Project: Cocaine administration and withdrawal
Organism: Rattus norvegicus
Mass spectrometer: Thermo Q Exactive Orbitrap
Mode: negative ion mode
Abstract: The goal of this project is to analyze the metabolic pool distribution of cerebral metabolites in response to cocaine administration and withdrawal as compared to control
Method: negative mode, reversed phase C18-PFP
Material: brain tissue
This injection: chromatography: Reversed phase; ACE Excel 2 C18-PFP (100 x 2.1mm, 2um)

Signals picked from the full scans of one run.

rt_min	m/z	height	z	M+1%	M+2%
2.89	698.0	7.2e3	-	-	-
2.89	793.1	6.3e3	-	-	-
2.89	997.3	6.3e3	1	49	-
2.89	661.0	6.1e3	-	-	-
2.89	954.4	6.1e3	-	-	-
2.89	880.8	6.0e3	-	-	-
2.89	780.1	5.8e3	-	-	-
2.89	847.0	5.7e3	-	-	-
2.89	154.1	5.7e3	-	-	-
2.89	989.1	5.6e3	-	-	-
2.89	854.9	5.5e3	-	-	-
2.89	907.1	5.4e3	-	-	-
2.89	554.3	5.4e3	-	-	-
2.90	841.0	3.1e4	1	47	-
2.90	302.2	2.9e4	1	21	10
2.90	258.1	2.1e4	1	20	-
2.90	893.9	2.0e4	1	42	28
2.90	637.9	1.7e4	-	-	-
2.90	641.2	1.4e4	-	-	-
2.90	578.2	1.2e4	-	-	-
2.90	857.2	1.1e4	-	-	-
2.90	518.1	1.1e4	-	-	-
2.90	850.8	1.0e4	-	-	-
2.90	415.2	9.0e3	-	-	-
2.90	457.2	8.6e3	-	-	-
2.90	941.9	7.7e3	-	-	-
2.90	918.8	6.8e3	-	-	-
2.90	908.2	6.6e3	1	72	-
2.90	805.4	6.6e3	-	-	-
2.90	996.8	6.5e3	-	-	-
2.90	519.1	6.5e3	-	-	-
2.90	296.1	6.0e3	-	-	-
2.90	435.2	5.9e3	-	-	-
2.90	474.3	2.2e4	1	32	15
2.90	583.2	2.0e4	1	32	-
2.90	894.3	1.7e4	-	-	-
2.90	735.1	1.6e4	-	-	-
2.90	479.2	1.2e4	-	-	-
2.90	439.2	1.1e4	-	-	-
2.90	446.0	1.1e4	1	40	-
2.90	981.1	9.2e3	-	-	-
2.90	282.1	7.4e3	-	-	-
2.90	213.2	7.3e3	-	-	-
2.90	792.1	6.7e3	-	-	-
2.90	813.2	6.5e3	-	-	-
2.90	562.2	5.7e3	-	-	-
2.90	445.0	5.7e3	-	-	-
2.90	964.9	5.5e3	-	-	-
2.90	913.1	5.3e3	-	-	-
2.91	581.0	2.5e4	1	25	-
2.91	957.0	1.2e4	-	-	-
2.91	734.1	8.3e3	-	-	-
2.91	781.1	7.7e3	-	-	-
2.91	383.1	7.7e3	-	-	-
2.91	932.4	7.6e3	1	65	-
2.91	958.7	7.1e3	-	-	-
2.91	756.5	6.5e3	1	57	-
2.91	834.7	6.5e3	-	-	-
2.91	459.2	5.9e3	-	-	-
2.91	801.8	5.8e3	-	-	-
2.92	783.2	1.9e4	1	54	23
2.92	923.1	1.4e4	1	34	15
2.92	559.1	1.3e4	-	-	-
2.92	897.3	1.1e4	-	-	-
2.92	758.0	9.6e3	-	-	-
2.92	920.2	8.3e3	1	73	-
2.92	272.1	7.6e3	1	31	-
2.92	760.0	6.9e3	1	57	-
2.92	477.3	5.8e3	-	-	-
2.93	607.9	3.2e4	1	38	7
2.93	270.1	2.0e4	-	-	-
2.93	371.1	8.8e3	-	-	-
2.93	837.8	6.0e3	-	-	-
2.93	732.1	5.8e3	-	-	-
2.93	932.6	7.5e3	1	66	-
2.93	458.0	6.8e3	-	-	-
2.93	615.3	6.0e3	-	-	-
2.94	991.7	2.7e4	-	-	-
2.94	747.2	1.8e4	1	33	-
2.94	585.4	8.1e3	1	40	-
2.94	729.1	8.1e3	-	-	-
2.94	193.1	6.9e3	-	-	-
2.95	991.2	3.1e4	1	38	-
2.95	381.9	2.3e4	-	-	-
2.95	910.8	9.9e3	1	33	-
2.95	384.1	8.1e3	-	-	-
2.95	660.6	8.1e3	-	-	-
2.95	444.4	5.6e3	-	-	-
2.96	889.1	2.8e4	-	-	-
2.96	766.9	8.6e3	1	35	-
2.96	765.0	7.8e3	-	-	-
2.96	604.0	7.8e3	-	-	-
2.96	601.4	6.0e3	-	-	-
2.96	690.4	5.6e3	-	-	-
2.96	787.1	7.0e3	-	-	-
2.96	782.6	6.8e3	-	-	-
2.96	884.2	6.5e3	-	-	-
2.96	765.9	6.3e3	-	-	-
2.97	733.2	7.3e3	-	-	-
2.98	642.3	1.4e4	1	25	23
2.98	758.0	1.3e4	-	-	-
2.98	760.3	1.1e4	-	-	-
2.98	782.2	1.0e4	-	-	-
2.98	788.2	5.7e3	-	-	-
2.99	737.9	3.4e4	1	36	-
2.99	777.1	3.0e4	1	30	-
2.99	705.0	3.1e4	1	29	8
2.99	775.2	1.9e4	1	25	-
2.99	287.1	1.8e4	-	-	-
2.99	893.3	1.7e4	-	-	-
2.99	241.1	1.4e4	-	-	-
2.99	271.1	1.2e4	-	-	-
2.99	411.1	7.9e3	1	30	-
2.99	892.3	7.8e3	-	-	-
3.00	750.3	2.9e4	-	-	-
3.00	377.2	2.6e4	1	17	-
3.00	770.4	2.3e4	1	34	25
3.00	735.3	1.1e4	-	-	-
3.00	934.9	8.3e3	1	32	-
3.00	242.2	7.9e3	-	-	-
3.00	849.2	6.2e3	-	-	-
3.00	789.0	6.1e3	-	-	-
3.00	848.3	5.7e3	-	-	-
3.01	726.1	2.5e4	1	19	-
3.01	397.2	2.1e4	-	-	-
3.01	528.3	1.6e4	-	-	-
3.01	870.5	1.2e4	-	-	-
3.01	338.3	9.4e3	-	-	-
3.01	795.0	8.3e3	1	64	-
3.01	903.5	6.9e3	1	87	-
3.01	725.5	6.5e3	-	-	-
3.02	253.1	1.5e4	-	-	-
3.02	471.2	9.9e3	-	-	-
3.02	480.9	7.5e3	-	-	-
3.02	921.0	6.3e3	-	-	-
3.02	374.2	6.1e3	-	-	-
3.03	961.0	1.3e4	1	50	-
3.03	827.2	9.7e3	1	32	-
3.03	465.1	8.4e3	-	-	-
3.04	921.3	2.0e4	1	46	-
3.04	713.5	9.0e3	1	41	-
3.04	803.2	5.6e3	-	-	-
3.04	973.0	7.0e3	1	67	-
3.04	314.3	6.0e3	-	-	-
3.04	507.4	5.8e3	-	-	-
3.04	792.4	5.5e3	-	-	-
3.05	373.1	1.4e4	-	-	-
3.05	864.6	6.5e3	-	-	-
3.06	283.1	2.6e4	1	22	21
3.06	287.1	6.7e3	-	-	-
3.07	348.9	1.4e4	-	-	-
3.07	880.2	1.1e4	1	44	-
3.07	224.1	9.9e3	-	-	-
3.07	471.2	8.3e3	-	-	-
3.07	553.1	6.3e3	1	42	-
3.07	371.0	6.1e3	-	-	-
3.08	558.7	2.7e4	-	-	-
3.08	981.1	1.8e4	1	50	-
3.08	992.7	8.3e3	-	-	-
3.08	603.4	5.4e3	-	-	-
3.08	656.4	5.8e3	-	-	-
3.09	901.6	5.4e3	-	-	-
3.10	988.8	9.4e3	-	-	-
3.10	739.1	5.8e3	-	-	-
3.11	739.7	1.0e4	-	-	-
3.11	491.1	9.8e3	-	-	-
3.11	773.9	2.2e4	1	55	-
3.11	484.2	1.8e4	-	-	-
3.11	794.7	1.2e4	-	-	-
3.11	813.9	8.5e3	1	42	-
3.11	789.7	7.2e3	-	-	-
3.11	497.4	7.0e3	1	39	-
3.11	677.4	6.3e3	1	44	-
3.11	831.3	5.4e3	-	-	-
3.12	754.0	3.0e4	1	36	-
3.12	775.8	2.6e4	1	57	-
3.12	996.8	2.1e4	1	70	-
3.12	803.3	1.9e4	1	26	-
3.12	756.0	1.9e4	1	35	29
3.12	995.9	1.7e4	-	-	-
3.12	229.2	1.6e4	1	15	-
3.12	795.7	1.5e4	1	34	21
3.12	771.7	1.4e4	-	-	-
3.12	225.1	1.3e4	-	-	-
3.12	792.1	1.2e4	1	69	-
3.12	750.0	1.1e4	-	-	-
3.12	632.9	1.0e4	-	-	-
3.12	470.3	9.9e3	-	-	-
3.12	818.9	9.6e3	-	-	-
3.12	802.4	9.4e3	-	-	-
3.12	527.0	9.2e3	-	-	-
3.12	629.1	8.8e3	-	-	-
3.12	630.2	7.9e3	-	-	-
3.12	994.6	7.7e3	-	-	-
3.12	852.0	7.0e3	1	61	-
3.12	300.2	6.8e3	-	-	-
3.12	627.0	6.1e3	-	-	-
3.12	992.2	5.9e3	-	-	-
3.12	731.9	5.7e3	-	-	-
3.12	855.4	5.5e3	-	-	-
3.13	752.0	3.5e4	1	39	-
3.13	774.7	1.3e4	-	-	-
3.13	627.9	1.2e4	-	-	-
3.13	793.8	1.0e4	-	-	-
3.13	863.6	6.5e3	-	-	-
3.13	448.4	6.4e3	-	-	-
3.13	955.6	5.7e3	-	-	-
3.13	893.6	5.6e3	-	-	-
3.13	327.9	1.3e4	-	-	-
3.13	846.4	9.4e3	-	-	-
3.13	325.9	8.8e3	-	-	-
3.13	524.9	6.5e3	-	-	-
3.13	703.0	6.0e3	-	-	-
3.13	701.0	5.8e3	-	-	-
3.15	858.5	9.2e3	1	35	-
3.17	605.0	5.7e3	1	37	-
3.17	223.2	5.6e3	-	-	-
3.18	337.1	5.6e3	-	-	-
3.19	431.3	7.6e3	1	33	-
3.19	882.6	6.1e3	1	68	-
3.20	879.9	1.2e4	-	-	-
3.20	908.0	7.2e3	1	86	-
3.20	299.1	6.3e3	-	-	-
3.21	879.6	9.2e3	-	-	-
3.21	158.1	8.2e3	-	-	-
3.21	983.4	5.4e3	1	53	-
3.21	285.1	8.7e3	-	-	-
3.21	975.2	7.6e3	-	-	-
3.21	756.5	6.7e3	1	67	-
3.21	739.6	6.4e3	1	54	-
3.22	767.3	6.3e3	1	52	-
3.23	488.2	9.5e3	1	37	-
3.23	988.4	8.8e3	-	-	-
3.24	772.6	7.3e3	-	-	-
3.25	320.0	8.3e3	-	-	-
3.25	552.4	5.7e3	1	53	-
3.26	741.6	6.5e3	-	-	-
3.26	919.9	5.6e3	-	-	-
3.27	337.1	3.3e4	1	28	-
3.27	913.5	6.2e3	1	70	-
3.28	390.3	7.4e3	-	-	-
3.28	823.1	5.6e3	-	-	-
3.29	801.0	3.3e4	-	-	-
3.29	811.9	1.1e4	1	24	-
3.29	801.5	1.3e4	1	51	-
3.29	931.6	1.2e4	-	-	-
3.29	943.7	1.2e4	1	49	-
3.29	197.0	9.2e3	-	-	-
3.29	954.0	7.9e3	1	48	-
3.30	943.2	1.7e4	-	-	-
3.30	951.3	8.2e3	-	-	-
3.30	322.2	5.9e3	1	34	-
3.31	333.2	6.0e3	-	-	-
3.32	787.5	1.7e4	-	-	-
3.32	476.2	1.4e4	1	34	-
3.32	243.2	8.6e3	-	-	-
3.32	876.9	5.4e3	-	-	-
3.33	240.1	9.5e3	-	-	-
3.34	986.6	7.2e3	-	-	-
3.34	861.9	1.2e4	-	-	-
3.35	304.2	1.4e4	1	24	15
3.35	405.3	6.9e3	1	30	-
3.35	719.2	6.5e3	-	-	-
3.36	350.1	2.0e4	1	21	-
3.36	896.3	9.5e3	1	34	-
3.36	867.6	6.8e3	-	-	-
3.36	995.2	5.6e3	1	50	-
3.36	372.3	5.6e3	-	-	-
3.36	689.0	5.5e3	-	-	-
3.37	552.9	6.9e3	-	-	-
3.37	359.3	5.7e3	-	-	-
3.37	553.7	5.7e3	-	-	-
3.37	190.1	1.1e4	1	20	-
3.37	292.2	9.1e3	1	23	-
3.38	431.2	1.8e4	1	31	15
3.38	796.8	1.5e4	1	25	-
3.38	213.1	1.1e4	-	-	-
3.38	930.4	9.8e3	-	-	-
3.38	633.4	9.2e3	-	-	-
3.38	460.3	7.9e3	1	43	-
3.39	929.7	2.2e4	1	60	-
3.39	935.1	2.1e4	-	-	-
3.39	946.0	6.3e3	-	-	-
3.40	931.5	1.5e4	-	-	-
3.40	322.3	8.1e3	-	-	-
3.40	957.4	5.5e3	-	-	-
3.41	982.8	1.2e4	-	-	-
3.41	605.1	9.3e3	1	37	-
3.41	488.3	8.7e3	1	33	-
3.42	931.9	2.1e4	1	94	-
3.42	815.2	1.2e4	-	-	-
3.42	977.7	9.1e3	-	-	-
3.42	936.1	7.2e3	1	35	-
3.42	828.8	6.2e3	1	84	-
3.42	451.3	5.4e3	-	-	-
3.43	281.2	2.7e4	1	29	-
3.43	787.7	1.1e4	-	-	-
3.44	818.5	1.4e4	1	32	-
3.44	752.4	1.3e4	1	53	-
3.44	324.2	9.9e3	1	35	-
3.44	782.9	5.5e3	-	-	-
3.45	995.9	2.9e4	1	61	24
3.45	634.5	1.5e4	-	-	-
3.45	419.3	6.1e3	-	-	-
3.46	993.6	1.6e4	1	76	-
3.46	982.3	8.6e3	-	-	-
3.46	381.2	8.4e3	-	-	-
3.46	774.1	7.6e3	-	-	-
3.46	979.3	6.5e3	-	-	-
3.46	894.1	2.8e4	-	-	-
3.46	596.5	2.1e4	-	-	-
3.46	936.6	1.6e4	1	83	-
3.46	872.6	1.5e4	-	-	-
3.46	809.7	8.5e3	-	-	-
3.46	904.4	7.2e3	-	-	-
3.46	866.5	6.8e3	-	-	-
3.46	989.5	5.7e3	-	-	-
3.47	824.8	1.5e4	1	17	-
3.47	873.2	1.1e4	1	27	16
3.47	961.6	1.0e4	-	-	-
3.47	905.7	8.5e3	-	-	-
3.47	899.3	6.5e3	1	52	-
3.47	925.3	6.1e3	-	-	-
3.48	843.2	7.8e3	-	-	-
3.48	493.3	6.5e3	1	43	-
3.48	825.7	5.8e3	-	-	-
3.49	386.3	1.3e4	1	19	-
3.49	593.9	6.8e3	-	-	-
3.49	831.7	6.3e3	1	70	-
3.50	792.1	1.1e4	1	53	-
3.50	328.3	1.1e4	-	-	-
3.50	195.1	8.2e3	1	21	-
3.50	239.0	7.3e3	-	-	-
3.51	759.3	1.1e4	-	-	-
3.51	907.9	8.6e3	-	-	-
3.51	390.2	7.6e3	1	26	-
3.51	727.4	6.7e3	-	-	-
3.51	801.6	9.9e3	-	-	-
3.51	922.7	8.6e3	1	35	-
3.51	638.7	7.8e3	-	-	-
3.51	913.7	6.9e3	-	-	-
3.51	929.0	6.4e3	-	-	-
3.51	853.5	6.1e3	-	-	-
3.52	375.1	1.4e4	-	-	-
3.52	723.2	1.2e4	1	48	-
3.52	765.6	7.1e3	-	-	-
3.52	578.4	6.7e3	-	-	-
3.52	964.3	6.4e3	-	-	-
3.53	679.6	3.7e4	-	-	-
3.53	708.6	1.6e4	1	27	-
3.54	774.1	2.6e4	1	8	6
3.54	207.1	1.4e4	-	-	-
3.54	619.1	1.1e4	-	-	-
3.54	415.3	7.6e3	-	-	-
3.55	377.2	7.3e3	1	26	-
3.55	370.3	6.2e3	-	-	-
3.55	431.2	5.3e3	-	-	-
3.57	872.3	9.4e3	-	-	-
3.58	997.7	1.4e4	-	-	-
3.58	997.3	1.0e4	-	-	-
3.58	375.1	8.6e3	-	-	-
3.58	944.5	5.6e3	-	-	-
3.59	748.0	3.7e4	-	-	-
3.59	598.2	2.1e4	1	30	7
3.59	755.8	1.3e4	1	13	-
3.59	903.1	1.0e4	1	45	-
3.60	638.9	3.6e4	1	9	-
3.60	514.2	2.9e4	1	27	-
3.60	527.0	2.1e4	-	-	-
3.60	892.1	1.0e4	1	47	-
3.60	487.3	2.4e4	1	24	26
3.60	527.2	1.8e4	-	-	-
3.60	473.4	6.9e3	-	-	-
3.60	625.5	5.4e3	1	44	-
3.62	457.2	9.7e3	1	33	-
3.62	901.5	7.9e3	-	-	-
3.62	281.2	7.6e3	1	29	-
3.62	868.8	6.7e3	-	-	-
3.62	865.0	6.5e3	-	-	-
3.63	885.7	1.1e4	1	32	-
3.63	901.2	8.8e3	-	-	-
3.63	897.2	7.3e3	-	-	-
3.64	816.5	1.1e4	-	-	-
3.64	983.7	5.8e3	-	-	-
3.64	805.8	5.7e3	-	-	-
3.64	794.6	2.2e4	1	48	-
3.64	428.3	1.4e4	-	-	-
3.64	816.2	1.2e4	-	-	-
3.64	429.3	6.7e3	-	-	-
3.65	796.1	8.6e3	1	26	-
3.65	981.6	6.2e3	-	-	-
3.66	410.2	3.1e4	1	27	9
3.66	942.6	8.8e3	-	-	-
3.66	828.4	8.4e3	-	-	-
3.66	271.1	6.5e3	-	-	-
3.66	860.8	6.3e3	-	-	-
3.67	926.3	2.2e4	1	17	9
3.67	898.7	1.1e4	1	56	-
3.67	995.9	7.1e3	-	-	-
3.67	279.1	6.1e3	-	-	-
